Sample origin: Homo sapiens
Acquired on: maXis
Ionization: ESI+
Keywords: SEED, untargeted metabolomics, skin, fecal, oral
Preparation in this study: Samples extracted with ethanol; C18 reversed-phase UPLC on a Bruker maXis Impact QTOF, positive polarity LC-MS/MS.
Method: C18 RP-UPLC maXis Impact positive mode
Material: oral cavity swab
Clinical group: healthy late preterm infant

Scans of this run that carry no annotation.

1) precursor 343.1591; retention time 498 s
105.034:100 163.078:90 164.082:18 197.014:3 106.036:3

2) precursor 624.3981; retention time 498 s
622.039:100 540.015:11 477.997:4 558.027:4 393.977:2 476.002:2

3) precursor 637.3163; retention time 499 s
581.253:100 637.317:39 393.093:35 582.256:33 525.188:32 337.029:29 526.192:10 147.119:8 583.259:6 394.097:5 469.124:5 239.052:5 325.204:4 338.032:3 337.108:3 189.167:2

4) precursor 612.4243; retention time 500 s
612.427:100 117.093:7 609.344:5 609.410:5 337.112:4 267.160:4 317.175:3 610.365:3 175.145:3 237.054:3 561.250:2

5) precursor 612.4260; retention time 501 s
612.424:100 609.414:3 117.091:3 315.102:3 317.181:3 269.137:3 180.992:3 175.136:2 259.036:2 610.421:2 233.177:2 609.340:2 447.305:2 610.349:2 275.026:2 337.110:2 389.264:2 609.912:2 561.260:1 331.217:1 505.345:1 186.128:1

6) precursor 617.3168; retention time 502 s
540.015:100 617.318:90 315.104:37 477.999:33 558.026:33 269.140:22 455.996:16 476.000:16 393.977:14 413.981:13 561.257:12 259.039:12 613.927:11 389.172:11 179.070:10 275.035:10 415.974:9 351.964:9 331.958:7 331.100:7 615.438:6 543.241:6

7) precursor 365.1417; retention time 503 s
365.142:100 243.103:11 215.028:4

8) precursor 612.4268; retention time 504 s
612.425:100 609.352:3 315.104:3 117.093:3 389.173:2 175.137:2 317.175:2 563.385:2 180.993:2 447.299:2 609.414:2 259.040:1 389.260:1 505.342:1 199.003:1 269.140:1 283.267:1 506.340:1 610.338:1 409.132:1 610.415:1 177.117:1

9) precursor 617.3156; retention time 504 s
540.014:100 617.317:95 477.996:33 558.024:30 315.101:29 269.140:22 476.001:21 393.975:19 389.176:17 259.037:16 455.992:16 413.981:12 415.977:11 179.072:11 613.929:11 561.251:10 351.965:8 614.425:8 331.097:8 177.032:6 543.242:6 615.435:6

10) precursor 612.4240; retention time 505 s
612.424:100 315.102:3 117.092:3 609.414:3 505.345:3 269.140:2 317.182:2 610.346:2 563.387:2 389.256:2 175.134:2 609.351:2 609.320:2 561.251:2 337.116:1 389.178:1 447.296:1 448.295:1 610.418:1 515.255:1 99.083:1 259.036:1

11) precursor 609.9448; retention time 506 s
606.908:100 607.407:58 606.402:57 117.093:49 337.114:34 389.254:34 563.386:34 267.161:24 447.299:23 175.137:20 607.914:17 108.088:15 503.330:15 171.102:15 606.856:14 157.106:14 551.330:14 564.390:14

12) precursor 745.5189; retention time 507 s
745.518:100 309.285:2 310.286:2 743.506:2 311.289:1 337.106:1 743.455:1 184.080:1
